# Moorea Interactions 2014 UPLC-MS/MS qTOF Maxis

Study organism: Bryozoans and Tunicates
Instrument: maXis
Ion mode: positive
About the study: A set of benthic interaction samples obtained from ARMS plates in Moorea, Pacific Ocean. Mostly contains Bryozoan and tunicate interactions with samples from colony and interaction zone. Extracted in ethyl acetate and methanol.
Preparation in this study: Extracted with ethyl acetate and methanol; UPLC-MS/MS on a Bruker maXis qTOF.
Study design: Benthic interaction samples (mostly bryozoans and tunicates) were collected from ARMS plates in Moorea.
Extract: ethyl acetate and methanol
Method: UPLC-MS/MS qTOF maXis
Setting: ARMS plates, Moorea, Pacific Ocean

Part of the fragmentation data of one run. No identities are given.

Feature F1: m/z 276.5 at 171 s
234.6 (100), 133.5 (53), 198.6 (53), 117.8 (47), 204.6 (46), 176.6 (44), 131.2 (43), 211.8 (40), 270.0 (40), 201.6 (39), 195.9 (37), 207.6 (37), 272.5 (35), 162.7 (34), 127.7 (33), 178.7 (32), 206.7 (32), 159.9 (31), 230.6 (31), 216.6 (31), 150.9 (30), 264.8 (28)

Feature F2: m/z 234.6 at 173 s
198.6 (100), 234.6 (84), 160.7 (73), 140.8 (55), 148.7 (55), 109.8 (53), 217.8 (50), 178.7 (48), 138.8 (45), 174.7 (44), 96.8 (43), 51.6 (42), 123.8 (40), 191.7 (40), 216.6 (39), 218.6 (38), 122.6 (38), 134.9 (31), 163.0 (12)

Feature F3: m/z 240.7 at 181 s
116.8 (100), 131.8 (48), 168.8 (48), 176.8 (47), 134.7 (42), 109.9 (37), 170.7 (37), 130.8 (36), 152.7 (36), 182.6 (33), 238.6 (31), 232.7 (28), 173.8 (6)

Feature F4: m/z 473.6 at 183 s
186.9 (100), 337.9 (53), 406.3 (52), 446.1 (52), 393.6 (50), 336.2 (49), 343.9 (49), 198.9 (48), 388.1 (46), 458.0 (46), 429.2 (45), 302.0 (45), 467.5 (45), 247.8 (44), 392.8 (44), 397.6 (44), 172.8 (43), 246.7 (43), 271.5 (43), 340.4 (43), 87.5 (42), 355.6 (42)

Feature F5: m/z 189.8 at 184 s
164.7 (100), 152.8 (98), 140.8 (89), 184.8 (86), 143.8 (84), 122.8 (81), 159.7 (73), 133.9 (72), 167.3 (72), 173.8 (70), 118.8 (69), 127.8 (69), 166.7 (69), 160.7 (67), 124.9 (66), 155.7 (64), 185.8 (64), 166.8 (62), 127.9 (61), 159.8 (61), 186.8 (59), 117.9 (55)

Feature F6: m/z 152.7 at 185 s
134.7 (100), 152.7 (83), 116.8 (61)

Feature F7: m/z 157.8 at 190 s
134.3 (100), 133.8 (64), 111.8 (59), 88.8 (57), 124.8 (52), 125.3 (50), 142.8 (49), 106.8 (47), 129.9 (46), 116.8 (39), 91.4 (38), 133.8 (37), 134.7 (37), 138.7 (34), 111.8 (33)

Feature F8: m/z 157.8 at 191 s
133.8 (100), 115.8 (61), 106.8 (40), 88.9 (39), 89.8 (34), 124.8 (34), 125.3 (34), 97.8 (33), 96.8 (31), 103.9 (31), 102.8 (30), 134.7 (30), 88.8 (30), 100.8 (30), 135.7 (30), 84.9 (27), 134.8 (27), 135.8 (11), 135.1 (8), 124.9 (6)

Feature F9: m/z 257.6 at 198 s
198.6 (100), 216.6 (96), 234.6 (82), 199.1 (69), 235.6 (67), 97.8 (61), 209.6 (58), 140.7 (52), 239.6 (50), 173.7 (49), 217.6 (48), 122.9 (47), 207.6 (47), 124.8 (46), 176.9 (46), 252.6 (46), 144.8 (43), 181.7 (42), 106.8 (41), 253.6 (41), 219.2 (38), 109.9 (36)

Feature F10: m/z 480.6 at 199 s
480.6 (100), 205.1 (31), 368.3 (27), 155.8 (26), 214.8 (26), 384.2 (25), 380.6 (25), 140.9 (24), 270.8 (24), 171.9 (23), 390.2 (23), 213.2 (22), 305.2 (22), 355.3 (22), 398.2 (22), 341.4 (22), 182.8 (21), 300.7 (21), 119.9 (20), 320.4 (20), 393.7 (20), 395.7 (18)

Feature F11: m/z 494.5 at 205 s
494.5 (100), 128.9 (40), 394.3 (36), 492.5 (34), 348.3 (34), 260.7 (33), 210.8 (32), 332.4 (31), 411.6 (31), 337.5 (30), 198.9 (30), 384.3 (30), 214.8 (29), 440.4 (29), 243.8 (28), 259.7 (28), 306.6 (27), 255.8 (26), 332.3 (26), 452.4 (25), 140.9 (24), 320.2 (24)

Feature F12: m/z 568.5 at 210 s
568.5 (100), 176.9 (9), 385.5 (9), 568.5 (8), 201.7 (8), 440.8 (7), 220.7 (7), 416.6 (7), 198.9 (7), 552.5 (6), 568.4 (6), 255.8 (6), 470.3 (6), 388.7 (6), 471.2 (5), 549.0 (5), 368.3 (5), 416.2 (5), 460.6 (5), 397.7 (5), 543.4 (5), 434.2 (5)

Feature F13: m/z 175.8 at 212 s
138.7 (100), 156.7 (94), 116.8 (76), 133.8 (64), 143.3 (64), 150.7 (64), 56.9 (63), 157.7 (62), 118.4 (56), 142.8 (55), 175.7 (53), 139.7 (51), 97.8 (50), 141.7 (50), 158.7 (50), 115.9 (45), 136.8 (45), 140.9 (45), 86.1 (42), 46.0 (21)

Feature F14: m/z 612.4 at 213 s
612.4 (100), 386.6 (15), 340.1 (15), 332.4 (15), 371.2 (14), 600.6 (14), 458.6 (14), 478.8 (14), 232.8 (13), 415.1 (12), 459.7 (12), 480.1 (12), 133.9 (12), 161.8 (12), 184.7 (12), 457.6 (12), 326.7 (11), 492.4 (11), 453.1 (10), 500.2 (10), 296.7 (10), 598.4 (9)

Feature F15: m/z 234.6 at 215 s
198.6 (100), 234.6 (86), 86.2 (66), 174.9 (58), 203.6 (58), 94.4 (51), 149.3 (49), 138.8 (46), 145.9 (46), 150.7 (46), 204.7 (46), 76.9 (45), 194.7 (45), 149.8 (43), 170.7 (43), 199.6 (43), 216.6 (40), 165.7 (38), 150.8 (37)

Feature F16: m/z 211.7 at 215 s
133.8 (100), 143.7 (67), 97.8 (62), 106.8 (62), 199.2 (59), 167.1 (56), 138.8 (52), 107.8 (51), 129.8 (49), 134.8 (48), 124.8 (45), 158.8 (43), 89.8 (42), 120.4 (42), 161.7 (42), 176.7 (42), 134.7 (41), 152.7 (41), 158.7 (38), 152.8 (22), 135.0 (16)

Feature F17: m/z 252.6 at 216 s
198.6 (100), 216.6 (82), 234.6 (61), 252.6 (33), 56.2 (26), 202.6 (25), 223.7 (23), 135.8 (22), 218.6 (22), 130.9 (22), 199.6 (22), 194.6 (22), 202.9 (22), 102.7 (21), 65.0 (21), 118.9 (21), 128.8 (21), 162.0 (21), 176.6 (21), 235.8 (21), 239.6 (20), 228.7 (20)

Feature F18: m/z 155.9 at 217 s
88.8 (100), 135.7 (81), 142.8 (78), 143.8 (62), 106.8 (54), 89.3 (53), 117.8 (51), 115.8 (48), 134.3 (48), 138.8 (43), 125.8 (42), 133.8 (42), 97.8 (41), 134.7 (38), 124.8 (36), 143.1 (22), 143.0 (19), 142.9 (8)

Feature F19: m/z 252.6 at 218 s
234.6 (100), 216.6 (90), 252.6 (62), 158.9 (47), 174.6 (47), 205.6 (47), 218.6 (41), 97.8 (40), 152.9 (40), 56.6 (39), 199.6 (39), 149.2 (37), 232.6 (37), 217.6 (35), 210.6 (31), 198.6 (30), 212.6 (30), 80.3 (28), 184.9 (21), 201.0 (18), 211.8 (8)

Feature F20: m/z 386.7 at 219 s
204.8 (100), 177.9 (29), 205.8 (15), 222.8 (6), 92.8 (5), 256.0 (5), 356.4 (5), 71.9 (5), 269.5 (5), 83.7 (5), 121.0 (5), 244.6 (5), 90.7 (4), 110.5 (4), 111.5 (4), 291.3 (4), 71.7 (4), 274.5 (4), 340.3 (4), 170.8 (4), 229.8 (4), 152.8 (4)

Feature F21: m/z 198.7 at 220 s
120.8 (100), 174.7 (82), 138.7 (71), 158.7 (65), 156.7 (63), 140.8 (44), 176.7 (42), 108.1 (31), 116.8 (27), 138.8 (26), 121.8 (25), 89.4 (24), 127.8 (24), 149.1 (21), 157.7 (21), 98.0 (20), 122.8 (20), 134.7 (20), 98.2 (19), 182.8 (17), 157.0 (9), 178.8 (8)

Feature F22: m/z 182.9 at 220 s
106.8 (100), 116.8 (72), 138.8 (63), 156.8 (63), 133.8 (58), 142.8 (56), 134.8 (52), 115.8 (50), 110.8 (49), 124.8 (49), 104.8 (47), 129.9 (43), 152.7 (43), 128.8 (42), 76.6 (41), 138.7 (41), 97.8 (40), 121.8 (33), 98.0 (32)

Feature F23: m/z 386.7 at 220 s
204.8 (100), 177.9 (25), 205.8 (18), 222.8 (4)

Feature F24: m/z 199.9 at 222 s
138.7 (100), 158.7 (76), 176.7 (61), 140.8 (52), 174.7 (48), 139.7 (38), 161.7 (37), 192.7 (31), 105.8 (28), 166.7 (27), 58.3 (25), 175.8 (25), 175.7 (24), 122.8 (23), 168.7 (23), 150.7 (22), 194.6 (22), 114.0 (18), 51.0 (17), 74.0 (10), 176.9 (5)

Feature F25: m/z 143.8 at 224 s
133.8 (100), 94.9 (61), 77.5 (46), 126.9 (38), 97.8 (36), 72.7 (35), 97.8 (35), 124.8 (18)

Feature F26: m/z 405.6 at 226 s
405.6 (100), 320.4 (20), 402.6 (20), 223.6 (20), 267.5 (16), 143.9 (15), 295.0 (14), 116.9 (14), 132.9 (14), 336.1 (14), 62.5 (14), 347.6 (14), 123.9 (13), 136.8 (13), 176.8 (13), 323.8 (13), 299.7 (13), 186.8 (12), 246.6 (11), 253.5 (11), 243.9 (11), 302.4 (11)

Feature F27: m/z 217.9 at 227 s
199.9 (100), 156.7 (59), 178.7 (58), 134.9 (56), 131.2 (55), 59.9 (49), 199.8 (49), 116.8 (47), 197.7 (42), 152.7 (41), 105.9 (40), 94.8 (39), 101.9 (38), 159.7 (36), 122.6 (33), 188.7 (33), 196.6 (33), 161.7 (32), 156.8 (6)

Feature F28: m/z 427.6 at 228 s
427.6 (100), 381.6 (19), 161.7 (18), 132.9 (18), 358.9 (17), 418.6 (17), 48.4 (16), 239.8 (16), 75.1 (16), 391.8 (16), 50.2 (15), 165.8 (15), 304.7 (15), 376.2 (15), 238.8 (14), 358.4 (14), 396.3 (14), 368.3 (14), 140.9 (13), 425.1 (13), 100.6 (13), 156.8 (13)

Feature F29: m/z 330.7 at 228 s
330.7 (100), 282.0 (39), 202.7 (38), 230.5 (38), 258.5 (38), 290.5 (36), 170.7 (35), 294.5 (34), 172.8 (33), 314.4 (33), 325.4 (32), 198.6 (31), 274.5 (31), 133.3 (31), 291.5 (29), 260.6 (28), 215.8 (28), 155.8 (27), 230.6 (26), 264.6 (26), 177.8 (25), 198.7 (25)

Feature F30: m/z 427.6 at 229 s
427.6 (100), 158.9 (14), 427.7 (14), 403.3 (14), 332.9 (13), 143.9 (12), 172.8 (12), 389.6 (12), 297.7 (12), 358.3 (11), 424.6 (11), 336.2 (11), 226.8 (10), 269.5 (10), 329.9 (10), 326.6 (10), 336.4 (10), 132.9 (10), 150.8 (10), 165.8 (10), 352.4 (10), 318.8 (9)

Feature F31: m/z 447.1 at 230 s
167.9 (100), 65.4 (98), 143.9 (98), 187.8 (93), 132.9 (92), 391.3 (88), 322.4 (87), 165.8 (83), 154.9 (80), 311.7 (80), 366.8 (80), 188.3 (77), 260.2 (77), 426.6 (77), 185.3 (75), 209.8 (75), 357.8 (75), 447.1 (75), 144.9 (73), 267.8 (73), 419.5 (73), 225.8 (72)

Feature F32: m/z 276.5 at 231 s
198.6 (100), 234.6 (70), 216.6 (51), 236.6 (41), 131.9 (32), 209.7 (29), 243.1 (28), 198.7 (26), 105.9 (26), 259.6 (26), 155.4 (24), 199.6 (24), 128.2 (23), 237.1 (23), 134.7 (21), 196.7 (21), 248.6 (21), 162.7 (21), 169.8 (19), 204.1 (19), 152.7 (19), 200.6 (19)

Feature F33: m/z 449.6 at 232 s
449.6 (100), 143.9 (75), 132.9 (33), 244.8 (27), 198.9 (26), 187.8 (26), 340.6 (25), 414.3 (25), 449.9 (25), 197.9 (24), 147.8 (24), 446.6 (24), 95.0 (23), 165.8 (23), 404.2 (23), 429.2 (23), 323.0 (22), 268.2 (22), 323.4 (22), 387.3 (21), 204.8 (20), 361.5 (20)

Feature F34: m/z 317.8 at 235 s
255.9 (100), 177.9 (73), 238.1 (68), 162.7 (52), 232.6 (51), 215.6 (46), 269.5 (45), 180.7 (44), 119.9 (43), 135.9 (42), 217.8 (42), 205.8 (41), 290.5 (41), 183.8 (40), 280.5 (40), 192.8 (39), 296.5 (39), 241.9 (38), 298.2 (38), 156.9 (36), 298.8 (35), 204.8 (34)

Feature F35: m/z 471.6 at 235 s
471.6 (100), 176.9 (46), 468.6 (39), 145.9 (35), 378.1 (35), 435.2 (34), 315.2 (33), 104.4 (33), 370.3 (33), 396.6 (33), 446.2 (31), 135.9 (30), 187.8 (30), 434.3 (30), 69.6 (29), 343.9 (29), 422.1 (28), 403.6 (28), 470.0 (28), 354.7 (26), 376.5 (26), 424.8 (25)

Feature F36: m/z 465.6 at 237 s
336.8 (100), 411.7 (73), 209.8 (39), 226.8 (38), 328.6 (36), 276.8 (35), 286.1 (33), 246.7 (31), 370.3 (31), 162.1 (31), 371.3 (31), 200.9 (29), 283.8 (28), 148.9 (28), 172.9 (28), 211.8 (28), 338.8 (28), 157.8 (27), 283.6 (27), 124.5 (26), 362.5 (26), 126.8 (25)

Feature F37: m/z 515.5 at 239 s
515.5 (100), 132.9 (71), 121.9 (59), 406.9 (55), 422.2 (54), 464.2 (54), 123.9 (52), 472.1 (52), 342.7 (51), 358.4 (50), 481.9 (48), 335.0 (47), 424.6 (46), 434.7 (45), 241.7 (44), 474.9 (43), 174.8 (41), 130.9 (40), 292.6 (39), 428.2 (39), 231.8 (38), 273.3 (36)

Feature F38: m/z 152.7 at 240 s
152.7 (100), 116.8 (77), 117.8 (57), 134.7 (48), 91.1 (39), 136.7 (28), 149.1 (14)

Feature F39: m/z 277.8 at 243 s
198.6 (100), 234.6 (86), 185.9 (66), 186.9 (60), 134.7 (51), 216.6 (51), 161.9 (39), 225.6 (36), 230.9 (36), 152.7 (34), 67.1 (34), 112.3 (33), 236.6 (33), 212.6 (32), 191.6 (29), 194.6 (29), 126.5 (29), 196.4 (28), 229.9 (28), 164.7 (28), 193.7 (28), 189.9 (26)

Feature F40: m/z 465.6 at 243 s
336.8 (100), 210.8 (80), 332.4 (41), 289.0 (37), 312.8 (37), 212.9 (35), 123.3 (34), 195.8 (34), 322.9 (34), 233.7 (33), 136.8 (33), 294.8 (32), 342.4 (32), 395.0 (31), 157.8 (31), 170.9 (31), 75.4 (30), 146.9 (30), 238.6 (30), 243.8 (30), 226.8 (29), 397.4 (29)

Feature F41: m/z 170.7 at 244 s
134.7 (100), 88.8 (29), 124.8 (26), 147.8 (25), 152.7 (24), 134.8 (22), 116.8 (21), 149.8 (20), 154.8 (20), 128.4 (20), 65.3 (19), 106.9 (19), 146.8 (17), 73.2 (16), 124.7 (16), 137.9 (16), 70.6 (15), 130.8 (15), 168.8 (14), 129.8 (12), 119.0 (9), 131.8 (6)

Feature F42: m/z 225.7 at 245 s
156.7 (100), 138.8 (88), 174.7 (38), 200.7 (35), 120.8 (33), 62.0 (32), 158.7 (32), 104.8 (32), 184.8 (32), 186.7 (32), 94.8 (31), 101.8 (31), 166.7 (29), 198.6 (29), 192.7 (27), 148.7 (26), 157.7 (25), 55.6 (24), 116.8 (19)

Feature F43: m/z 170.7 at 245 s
134.7 (100), 124.4 (45), 124.8 (45), 152.7 (40), 88.8 (40), 129.8 (39), 146.8 (38), 129.8 (37), 88.9 (36), 136.7 (36), 123.5 (34), 154.8 (34), 159.7 (31), 140.7 (29), 99.9 (27), 170.7 (25), 128.8 (23), 143.9 (23), 142.8 (21), 144.9 (18)

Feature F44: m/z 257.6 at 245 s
218.6 (100), 216.6 (87), 236.6 (64), 171.0 (59), 132.7 (56), 98.2 (54), 180.8 (52), 167.7 (48), 117.8 (47), 178.7 (46), 232.8 (43), 137.2 (42), 182.7 (42), 133.8 (40), 252.6 (40), 180.8 (39), 200.6 (39), 228.6 (37), 234.6 (36), 254.6 (36), 192.8 (32), 187.8 (31)

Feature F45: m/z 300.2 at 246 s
243.3 (100), 269.5 (89), 230.6 (53), 203.3 (51), 144.3 (50), 261.5 (49), 252.3 (47), 221.6 (46), 248.3 (45), 283.9 (45), 134.9 (44), 159.8 (43), 173.9 (43), 202.6 (43), 239.6 (41), 212.6 (41), 272.5 (41), 218.6 (40), 251.1 (40), 165.7 (39), 197.8 (39), 225.7 (38)

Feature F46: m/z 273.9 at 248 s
198.6 (100), 234.6 (85), 109.4 (39), 199.6 (39), 109.2 (36), 248.6 (34), 172.8 (34), 214.1 (34), 211.9 (32), 191.8 (31), 129.4 (31), 162.7 (31), 138.9 (28), 117.9 (27), 152.7 (27), 158.8 (26), 216.6 (26), 222.7 (26), 255.9 (26), 251.4 (26), 100.7 (25), 252.6 (25)

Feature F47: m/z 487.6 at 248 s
487.6 (100), 446.2 (22), 368.3 (20), 428.2 (18), 414.3 (18), 138.8 (16), 283.7 (16), 310.4 (16), 431.2 (15), 264.7 (15), 321.3 (15), 423.2 (15), 344.4 (14), 141.9 (14), 302.5 (14), 70.3 (14), 122.8 (14), 335.4 (14), 350.4 (14), 358.8 (14), 410.5 (14), 412.7 (13)

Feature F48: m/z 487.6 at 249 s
487.6 (100), 323.4 (23), 428.2 (20), 443.6 (18), 351.4 (17), 204.7 (15), 259.6 (15), 388.3 (15), 378.3 (14), 369.3 (14), 271.7 (13), 338.4 (13), 379.5 (13), 197.8 (12), 122.0 (12), 322.7 (12), 368.9 (12), 324.5 (12), 214.6 (11), 394.2 (11), 298.5 (11), 350.4 (11)

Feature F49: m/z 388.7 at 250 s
388.7 (100), 386.7 (77), 287.7 (66), 298.1 (65), 262.2 (62), 308.5 (61), 207.3 (60), 312.7 (59), 198.6 (58), 230.1 (58), 112.4 (56), 350.4 (56), 350.8 (52), 204.8 (51), 278.7 (49), 301.6 (48), 304.4 (47), 350.4 (47), 208.7 (45), 164.8 (44), 249.5 (44), 328.4 (44)

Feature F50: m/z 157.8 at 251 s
133.8 (100), 124.8 (93), 88.9 (61), 97.8 (59), 134.8 (59), 71.1 (52), 126.8 (52), 128.9 (52), 134.3 (50), 134.7 (49), 125.3 (46), 98.8 (44), 88.8 (43), 120.8 (42), 106.8 (38), 154.3 (34), 73.0 (33), 62.0 (28), 126.9 (16), 143.9 (12), 143.8 (10)

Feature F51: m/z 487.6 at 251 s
487.6 (100), 368.3 (50), 428.2 (29), 404.3 (25), 214.8 (23), 354.6 (22), 392.3 (22), 428.8 (22), 397.5 (21), 410.2 (21), 357.4 (21), 453.9 (21), 485.6 (21), 425.2 (21), 204.8 (20), 306.7 (20), 464.2 (20), 469.6 (20), 465.3 (19), 381.8 (18), 487.6 (18), 407.5 (18)

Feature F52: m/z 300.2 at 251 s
243.3 (100), 163.9 (59), 289.5 (59), 144.8 (58), 211.3 (58), 292.8 (56), 225.3 (52), 183.3 (51), 234.8 (50), 260.5 (47), 261.3 (47), 230.8 (45), 218.6 (44), 300.6 (44), 217.6 (43), 240.6 (43), 238.5 (42), 228.8 (41), 130.9 (40), 194.6 (40), 251.1 (40), 230.6 (39)

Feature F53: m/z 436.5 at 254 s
287.8 (100), 310.2 (70), 307.6 (65), 233.7 (60), 319.5 (59), 293.5 (57), 261.8 (56), 367.7 (54), 298.6 (52), 338.7 (49), 433.6 (49), 278.5 (48), 342.3 (48), 267.2 (46), 434.6 (46), 245.7 (45), 330.6 (44), 436.6 (44), 414.6 (41), 300.6 (40), 327.8 (40), 180.8 (37)

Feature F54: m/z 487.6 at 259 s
487.6 (100), 428.2 (17), 412.7 (17), 180.8 (16), 117.9 (15), 213.9 (14), 362.9 (13), 354.3 (13), 258.7 (13), 470.6 (13), 393.6 (12), 168.5 (12), 135.8 (12), 252.8 (12), 357.8 (12), 246.6 (11), 394.3 (11), 396.3 (11), 376.3 (11), 453.2 (11), 130.8 (11), 332.4 (11)

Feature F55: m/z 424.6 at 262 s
310.7 (100), 135.9 (85), 181.8 (81), 424.3 (73), 329.4 (69), 320.4 (67), 255.8 (63), 126.9 (59), 340.5 (59), 394.9 (59), 413.2 (59), 333.7 (58), 376.7 (58), 330.4 (57), 243.9 (56), 355.9 (56), 421.6 (56), 364.9 (55), 388.3 (55), 227.8 (54), 199.9 (53), 223.9 (52)

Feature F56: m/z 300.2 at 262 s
243.3 (100), 223.9 (44), 243.8 (43), 242.2 (42), 261.3 (42), 239.6 (38), 269.5 (38), 178.8 (36), 185.7 (34), 207.3 (34), 124.9 (32), 276.5 (31), 211.2 (30), 269.6 (30), 202.6 (30), 244.0 (30), 204.8 (29), 214.6 (29), 228.6 (28), 249.2 (28), 252.3 (28), 241.8 (27)

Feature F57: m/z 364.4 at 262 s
364.6 (100), 361.8 (81), 362.8 (71), 330.4 (61), 188.3 (56), 278.5 (55), 299.8 (54), 253.0 (53), 280.6 (52), 250.6 (49), 364.7 (49), 302.4 (46), 303.9 (45), 196.5 (43), 337.5 (42), 278.7 (41), 284.8 (41), 285.5 (41), 226.7 (40), 289.2 (40), 336.7 (40), 243.1 (39)

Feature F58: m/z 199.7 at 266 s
158.7 (100), 174.7 (83), 120.8 (69), 138.7 (64), 140.8 (64), 157.7 (55), 192.7 (46), 75.7 (45), 176.7 (44), 168.7 (43), 138.6 (42), 122.8 (41), 156.7 (40), 122.9 (39), 138.8 (38), 177.7 (37), 123.7 (36), 174.8 (34), 91.1 (30), 130.9 (29), 74.0 (25), 139.2 (21)

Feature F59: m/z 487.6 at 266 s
487.6 (100), 484.6 (18), 428.2 (18), 413.7 (12), 332.4 (11), 248.5 (11), 338.7 (11), 350.4 (10), 429.2 (10), 485.1 (10), 292.5 (10), 307.4 (10), 485.5 (10), 411.2 (9), 216.7 (9), 145.9 (9), 155.8 (9), 210.8 (9), 304.6 (9), 412.7 (9), 184.8 (9), 243.7 (8)

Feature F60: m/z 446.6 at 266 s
446.6 (100), 313.4 (26), 361.3 (26), 317.2 (22), 186.8 (21), 134.9 (20), 292.7 (20), 391.2 (20), 398.0 (19), 297.4 (18), 296.6 (18), 307.4 (18), 354.0 (18), 380.7 (17), 313.7 (17), 332.4 (17), 346.4 (17), 430.2 (17), 318.8 (16), 336.7 (16), 265.0 (16), 376.3 (16)
